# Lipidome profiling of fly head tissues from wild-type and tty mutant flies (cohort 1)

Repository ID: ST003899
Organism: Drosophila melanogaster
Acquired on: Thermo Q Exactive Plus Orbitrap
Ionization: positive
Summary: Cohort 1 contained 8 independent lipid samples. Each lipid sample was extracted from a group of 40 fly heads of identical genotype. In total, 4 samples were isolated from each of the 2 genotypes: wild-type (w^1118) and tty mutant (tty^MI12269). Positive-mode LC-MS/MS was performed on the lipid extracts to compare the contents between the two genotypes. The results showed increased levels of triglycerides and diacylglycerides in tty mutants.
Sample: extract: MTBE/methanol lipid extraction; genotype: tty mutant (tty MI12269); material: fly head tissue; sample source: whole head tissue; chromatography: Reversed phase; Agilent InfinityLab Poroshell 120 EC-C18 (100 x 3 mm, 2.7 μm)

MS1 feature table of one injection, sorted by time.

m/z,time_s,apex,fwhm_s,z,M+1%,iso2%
851.564,773,1.7e5,7,-,-,-
907.610,773,1.3e5,4,-,-,-
812.959,774,4.3e5,5,-,-,-
800.580,774,2.0e5,17,-,-,-
832.661,774,1.4e5,12,-,-,-
592.538,774,1.1e5,6,-,-,-
462.146,775,6.6e5,11,1,31,31
427.378,775,3.7e5,9,-,-,-
420.268,775,1.9e5,7,-,-,-
444.441,775,1.1e5,4,-,-,-
444.405,775,2.5e5,9,-,-,-
812.456,776,5.4e5,6,-,-,-
355.357,776,5.3e5,9,-,-,-
790.523,776,4.8e5,8,-,-,-
719.586,776,4.2e5,7,1,37,-
372.383,776,3.4e5,4,-,-,-
453.393,776,3.3e5,7,-,-,-
466.397,776,2.7e5,10,-,-,-
772.549,776,2.4e5,4,-,-,-
858.586,776,1.7e5,7,-,-,-
337.346,776,1.4e5,11,-,-,-
570.463,776,1.4e5,6,-,-,-
428.356,776,1.4e5,6,-,-,-
397.346,776,1.3e5,7,-,-,-
685.550,776,1.1e5,3,-,-,-
529.502,776,8.9e4,3,-,-,-
413.362,776,8.6e4,8,-,-,-
792.574,776,8.1e5,9,1,51,-
483.404,776,4.0e5,8,1,29,-
775.547,776,1.9e5,12,-,-,-
395.388,776,1.2e5,7,-,-,-
906.606,777,2.9e5,9,-,-,-
309.227,777,2.3e5,16,-,-,-
556.447,777,8.5e4,4,-,-,-
803.562,777,2.8e5,7,-,-,-
547.448,777,2.1e5,5,-,-,-
540.499,777,1.7e5,9,-,-,-
737.603,777,1.7e5,8,-,-,-
471.404,777,1.2e5,6,-,-,-
622.504,777,9.9e4,5,-,-,-
776.542,778,5.9e5,17,1,43,-
656.909,778,3.7e5,6,1,42,-
430.462,778,2.9e5,12,-,-,-
789.611,778,2.6e5,10,-,-,-
681.494,778,2.0e5,15,-,-,-
445.120,778,1.6e5,10,-,-,-
869.594,778,1.3e5,3,-,-,-
547.472,778,8.2e5,11,1,48,-
565.911,778,2.8e5,3,-,-,-
528.499,778,2.8e5,7,-,-,-
533.884,778,1.2e5,12,-,-,-
687.916,778,7.7e4,3,-,-,-
711.477,779,5.1e5,9,-,-,-
547.457,779,3.7e5,13,-,-,-
603.499,779,2.0e5,6,-,-,-
428.381,779,8.8e4,10,-,-,-
686.558,779,5.7e5,10,1,35,-
679.528,779,4.6e5,9,-,-,-
762.507,779,3.8e5,8,1,54,-
775.596,779,2.5e5,13,-,-,-
761.513,779,2.3e5,8,-,-,-
627.362,779,2.1e5,10,-,-,-
547.462,779,1.9e5,4,-,-,-
356.360,779,1.1e5,7,-,-,-
761.491,780,5.5e5,11,-,-,-
641.501,780,4.8e5,8,1,43,-
825.610,780,2.4e5,5,-,-,-
426.366,780,2.1e5,15,-,-,-
705.569,780,1.9e5,7,-,-,-
706.573,780,1.6e5,5,-,-,-
757.210,780,1.2e5,7,-,-,-
862.625,780,5.8e5,9,1,46,-
425.362,780,4.4e5,15,-,-,-
710.416,780,3.8e5,8,2,80,-
750.451,780,3.1e5,8,2,71,-
791.526,780,3.0e5,19,-,-,-
657.411,780,2.7e5,8,-,-,-
597.467,780,2.7e5,3,-,-,-
518.493,780,2.5e5,9,-,-,-
538.520,780,2.1e5,10,-,-,-
603.513,780,1.6e5,5,-,-,-
597.488,781,5.7e5,11,1,60,-
681.549,781,3.1e5,8,-,-,-
839.627,781,2.8e5,10,-,-,-
776.580,781,1.6e5,5,-,-,-
548.465,781,1.3e5,6,-,-,-
720.496,781,3.8e5,9,-,-,-
812.959,781,1.4e5,6,-,-,-
553.638,781,1.3e5,11,-,-,-
704.566,782,4.1e5,9,-,-,-
601.461,782,3.3e5,10,-,-,-
808.570,782,2.7e5,13,-,-,-
311.258,782,1.6e5,4,-,-,-
599.505,782,1.1e5,5,-,-,-
651.315,782,1.0e5,4,-,-,-
579.535,782,4.2e5,11,-,-,-
377.320,782,2.9e5,13,-,-,-
786.564,782,2.3e5,12,-,-,-
803.561,782,2.3e5,9,-,-,-
598.503,782,1.7e5,15,-,-,-
790.613,782,1.4e5,7,-,-,-
534.451,782,1.3e5,8,-,-,-
548.453,782,1.2e5,5,-,-,-
433.331,782,9.9e4,3,-,-,-
680.532,782,9.4e4,4,-,-,-
597.456,783,1.6e5,11,-,-,-
378.323,783,1.4e5,4,-,-,-
839.563,783,3.1e5,12,-,-,-
547.447,783,2.0e5,4,-,-,-
602.464,783,1.3e5,8,-,-,-
554.514,784,6.0e5,9,1,48,-
490.462,784,1.9e5,6,-,-,-
685.528,784,1.7e5,8,-,-,-
809.574,784,1.4e5,4,-,-,-
680.545,784,8.0e5,10,-,-,-
573.487,784,5.1e5,3,-,-,-
537.507,784,3.8e5,4,-,-,-
857.674,784,2.7e5,12,-,-,-
767.541,784,2.6e5,4,2,49,-
649.528,784,2.2e5,10,-,-,-
814.605,784,1.9e5,8,-,-,-
755.891,784,1.9e5,11,1,47,-
548.466,784,1.2e5,4,-,-,-
535.472,784,1.1e5,7,-,-,-
536.504,785,6.3e5,9,-,-,-
597.472,785,3.0e5,4,-,-,-
831.593,785,2.7e5,6,-,-,-
598.470,785,2.2e5,5,-,-,-
580.538,785,1.8e5,6,-,-,-
430.888,785,1.1e5,8,-,-,-
856.591,785,3.8e5,8,1,65,-
794.508,785,2.3e5,7,-,-,-
573.462,785,2.2e5,3,1,48,-
830.590,786,2.8e5,8,-,-,-
449.330,786,1.3e5,5,-,-,-
679.539,786,5.8e5,9,-,-,-
869.372,786,5.4e5,12,-,-,-
849.585,786,2.8e5,7,-,-,-
757.224,786,1.3e5,5,-,-,-
509.420,787,1.2e5,4,-,-,-
589.556,788,1.4e5,8,-,-,-
409.404,788,8.9e4,4,-,-,-
814.559,788,5.7e5,16,1,52,-
913.590,788,1.8e5,10,-,-,-
398.350,788,1.7e5,7,-,-,-
649.413,788,1.6e5,5,-,-,-
650.531,788,1.6e5,5,-,-,-
683.509,789,6.4e5,8,1,46,-
882.606,789,3.7e5,8,1,56,-
574.471,789,2.1e5,9,-,-,-
764.543,789,6.5e5,12,1,48,26
747.564,789,5.7e5,12,-,-,-
574.491,789,5.0e5,14,-,-,-
886.399,789,3.3e5,8,1,57,-
870.376,789,3.0e5,9,-,-,-
491.409,789,2.2e5,11,-,-,-
606.554,789,2.1e5,8,-,-,-
854.574,789,2.0e5,4,-,-,-
883.690,789,1.8e5,3,-,-,-
573.454,789,1.7e5,5,-,-,-
767.526,789,1.6e5,3,-,-,-
479.409,790,1.8e5,9,-,-,-
360.180,790,1.6e5,4,-,-,-
802.616,790,1.1e5,5,-,-,-
573.475,790,2.7e5,12,-,-,-
820.524,791,1.3e5,4,-,-,-
575.475,791,1.1e5,4,-,-,-
397.346,791,6.5e5,9,-,-,-
515.450,791,4.8e5,12,-,-,-
691.538,791,4.2e5,7,-,-,-
605.550,791,4.1e5,11,-,-,-
801.611,791,3.6e5,11,-,-,-
781.873,791,1.7e5,9,-,-,-
713.899,791,1.5e5,8,-,-,-
766.573,791,1.2e5,4,-,-,-
507.402,792,2.5e5,10,-,-,-
469.416,792,2.1e5,9,-,-,-
329.005,792,1.3e5,5,-,-,-
879.578,792,1.3e5,4,-,-,-
682.561,792,4.5e5,9,-,-,-
815.627,792,4.1e5,14,-,-,-
740.653,792,3.3e5,7,-,-,-
430.389,792,2.4e5,12,-,-,-
511.491,792,2.4e5,8,-,-,-
766.522,793,3.0e5,8,-,-,-
769.537,793,2.5e5,7,-,-,-
460.363,793,1.0e5,4,-,-,-
692.542,793,2.3e5,10,-,-,-
702.578,794,5.1e5,8,-,-,-
666.497,794,4.3e5,11,-,-,-
816.630,794,2.5e5,12,-,-,-
773.578,794,2.2e5,6,-,-,-
742.581,794,2.1e5,9,-,-,-
523.472,794,1.0e5,3,-,-,-
492.477,794,3.2e5,5,-,-,-
557.533,794,1.6e5,5,-,-,-
834.586,794,1.1e5,4,-,-,-
683.565,795,2.1e5,4,-,-,-
516.426,795,2.1e5,11,-,-,-
372.319,795,2.5e5,5,-,-,-
833.674,795,2.1e5,10,-,-,-
731.924,795,1.4e5,7,-,-,-
673.527,796,7.4e5,9,1,54,-
510.488,796,6.0e5,9,-,-,-
599.480,796,5.5e5,6,-,-,-
552.462,796,2.5e5,13,-,-,-
739.882,796,1.8e5,8,-,-,-
573.458,796,1.8e5,3,-,-,-
827.626,796,6.3e5,8,-,-,-
722.512,796,4.2e5,8,-,-,-
842.646,796,3.8e5,13,-,-,-
723.515,796,3.2e5,9,-,-,-
723.564,796,2.8e5,7,-,-,-
520.489,796,2.6e5,13,-,-,-
600.491,797,3.7e5,13,-,-,-
792.537,797,2.1e5,19,-,-,-
377.320,797,1.7e5,4,-,-,-
534.488,797,1.6e5,4,-,-,-
724.528,798,3.0e5,4,-,-,-
599.473,798,2.0e5,17,-,-,-
818.582,798,1.1e5,4,-,-,-
764.509,798,2.3e5,8,-,-,-
550.467,798,2.0e5,6,-,-,-
828.630,799,3.6e5,10,-,-,-
777.610,799,3.3e5,12,-,-,-
339.345,799,1.5e5,9,-,-,-
762.526,799,1.9e5,3,-,-,-
683.565,799,1.6e5,3,-,-,-
549.473,800,4.5e5,3,-,-,-
600.481,801,3.0e5,8,-,-,-
550.491,802,5.8e5,10,1,27,-
845.674,802,2.7e5,5,-,-,-
573.470,802,1.6e5,4,-,-,-
679.509,802,7.9e5,11,-,-,-
796.583,802,6.2e5,7,1,69,-
816.575,802,5.9e5,9,-,-,-
791.626,802,5.1e5,13,1,58,-
540.462,802,4.1e5,9,-,-,-
599.486,802,3.8e5,7,-,-,-
712.571,802,2.6e5,9,-,-,-
859.690,803,4.8e5,10,1,61,-
549.464,803,3.8e5,9,-,-,-
724.573,803,3.2e5,8,-,-,-
757.909,803,2.6e5,8,-,-,-
778.615,803,2.4e5,5,-,-,-
304.248,803,2.0e5,18,-,-,-
702.588,803,4.4e5,8,1,67,-
707.571,803,3.0e5,12,-,-,-
759.236,803,2.9e5,14,-,-,-
770.062,803,2.6e5,5,-,-,-
540.159,803,1.7e5,3,-,-,-
576.477,803,1.6e5,6,-,-,-
530.469,804,5.7e5,7,-,-,-
511.436,804,4.6e5,6,-,-,-
731.587,804,4.5e5,11,-,-,-
776.542,804,3.3e5,4,-,-,-
762.528,804,2.3e5,4,-,-,-
550.475,804,3.0e5,10,-,-,-
388.414,804,2.5e5,5,-,-,-
575.478,805,5.9e5,3,-,-,-
499.435,805,1.8e5,9,-,-,-
578.660,805,4.2e5,8,-,-,-
539.163,805,4.1e5,6,-,-,-
576.492,805,3.4e5,12,-,-,-
542.442,805,1.9e5,11,-,-,-
760.241,805,1.6e5,7,-,-,-
706.557,806,5.9e5,11,-,-,-
481.425,806,4.4e5,11,1,40,-
817.577,806,4.2e5,13,-,-,-
550.476,806,1.5e5,5,-,-,-
804.630,807,4.2e5,11,-,-,-
714.588,807,3.9e5,12,-,-,-
536.504,807,4.1e5,10,1,51,-
768.589,808,2.9e5,9,-,-,-
517.466,809,6.5e5,12,-,-,-
807.570,809,5.1e5,11,-,-,-
752.608,809,4.9e5,7,-,-,-
669.533,809,2.8e5,15,-,-,-
715.906,809,1.4e5,6,-,-,-
575.489,810,6.1e5,5,-,-,-
601.519,811,7.2e5,3,-,-,-
806.568,811,6.8e5,12,-,-,-
726.587,811,5.8e5,9,-,-,-
519.441,811,2.9e5,9,-,-,-
576.483,811,2.6e5,6,-,-,-
803.626,811,7.3e5,12,-,-,-
555.518,811,3.4e5,10,-,-,-
601.485,811,2.4e5,4,-,-,-
717.132,811,2.2e5,9,-,-,-
565.911,811,1.9e5,9,-,-,-
706.528,812,8.0e5,8,-,-,-
708.577,812,4.5e5,10,-,-,-
731.570,812,3.4e5,5,-,-,-
713.560,812,3.2e5,8,-,-,-
778.559,812,1.3e5,4,-,-,-
582.473,812,4.9e5,7,-,-,-
775.595,812,4.9e5,12,-,-,-
602.496,812,2.0e5,6,-,-,-
563.503,812,1.6e5,5,-,-,-
650.512,813,2.7e5,14,-,-,-
353.378,813,1.7e5,7,-,-,-
519.497,813,3.6e5,9,-,-,-
576.493,813,1.4e5,14,-,-,-
727.591,814,2.8e5,9,-,-,-
829.643,814,5.9e5,10,-,-,-
796.593,814,4.3e5,10,1,65,-
724.527,814,2.4e5,14,-,-,-
518.493,815,7.6e5,11,-,-,-
770.613,815,5.5e5,8,-,-,-
718.573,815,5.4e5,8,1,41,-
662.475,815,1.2e5,4,-,-,-
810.601,816,5.9e5,11,1,64,-
507.441,816,2.5e5,13,-,-,-
420.319,816,1.4e5,5,-,-,-
372.319,816,1.4e5,6,-,-,-
543.481,817,5.2e5,12,1,28,-
677.531,817,3.9e5,7,-,-,-
693.571,817,2.4e5,7,-,-,-
483.460,817,2.0e5,8,-,-,-
482.457,817,3.9e5,11,-,-,-
659.512,817,2.0e5,4,-,-,-
601.503,818,6.6e5,6,1,46,-
677.560,818,3.1e5,7,-,-,-
818.590,818,2.6e5,9,-,-,-
465.430,818,1.8e5,12,-,-,-
548.511,818,1.8e5,12,-,-,-
575.471,818,2.1e5,5,-,-,-
776.663,819,1.8e5,4,-,-,-
778.559,819,1.8e5,5,-,-,-
582.500,819,1.3e5,5,-,-,-
711.542,819,6.0e5,6,1,40,-
602.523,819,5.7e5,12,-,-,-
746.614,819,5.3e5,11,-,-,-
671.549,819,2.7e5,12,-,-,-
601.493,819,2.7e5,2,-,-,-
861.704,819,2.4e5,11,-,-,-
847.689,819,1.5e5,4,-,-,-
603.495,819,9.3e4,5,-,-,-
830.646,820,3.8e5,9,-,-,-
556.530,820,3.2e5,11,1,44,-
862.709,820,2.6e5,10,-,-,-
405.409,820,2.0e5,6,-,-,-
566.550,820,1.8e5,14,-,-,-
676.528,820,7.3e5,10,-,-,-
768.553,820,3.4e5,14,-,-,-
548.527,820,2.7e5,12,-,-,-
558.509,821,1.7e5,8,-,-,-
467.409,821,1.3e5,4,-,-,-
790.679,822,3.5e5,8,-,-,-
497.447,822,2.2e5,6,-,-,-
600.556,822,1.7e5,11,-,-,-
601.488,822,1.6e5,11,-,-,-
443.273,822,3.9e5,10,-,-,-
715.547,822,3.2e5,5,-,-,-
325.195,822,1.7e5,3,-,-,-
798.600,823,8.0e5,18,1,54,-
338.350,823,1.9e5,9,-,-,-
535.433,823,2.1e5,7,-,-,-
444.276,823,2.0e5,9,-,-,-
714.543,824,7.2e5,10,-,-,-
521.512,824,4.7e5,11,1,35,-
562.519,824,3.4e5,8,-,-,-
759.915,824,1.3e5,10,-,-,-
820.662,824,6.9e5,12,-,-,-
337.346,824,5.1e5,11,-,-,-
540.526,824,4.3e5,4,-,-,-
577.493,824,3.9e5,5,-,-,-
538.347,824,2.1e5,12,-,-,-
769.556,824,2.0e5,11,-,-,-
717.924,824,1.8e5,11,-,-,-
719.146,824,1.5e5,7,-,-,-
806.646,825,4.0e5,9,-,-,-
568.494,825,8.0e5,15,-,-,-
614.179,826,2.2e5,12,-,-,-
694.584,826,2.0e5,10,-,-,-
533.487,826,1.5e5,4,-,-,-
707.542,827,6.6e5,15,-,-,-
805.643,827,7.0e5,13,-,-,-
569.497,827,3.3e5,6,-,-,-
579.526,827,2.1e5,9,-,-,-
532.509,827,1.1e5,10,-,-,-
722.550,828,7.2e5,10,-,-,-
626.572,828,3.0e5,7,-,-,-
550.217,828,2.8e5,11,-,-,-
578.498,828,2.1e5,16,-,-,-
808.582,829,5.9e5,8,1,37,-
708.545,829,2.2e5,14,-,-,-
821.665,829,2.0e5,10,-,-,-
540.535,830,6.0e5,11,1,46,-
798.607,830,4.4e5,4,-,-,-
887.721,830,2.3e5,8,-,-,-
594.509,830,3.6e5,9,1,39,-
559.503,830,2.4e5,9,-,-,-
388.342,830,1.5e5,10,-,-,-
579.507,830,1.4e5,13,-,-,-
527.467,830,1.4e5,4,-,-,-
606.509,831,6.8e5,12,1,49,-
570.473,831,6.3e5,12,1,57,-
720.589,831,4.9e5,10,1,31,-
777.610,831,2.8e5,12,-,-,-
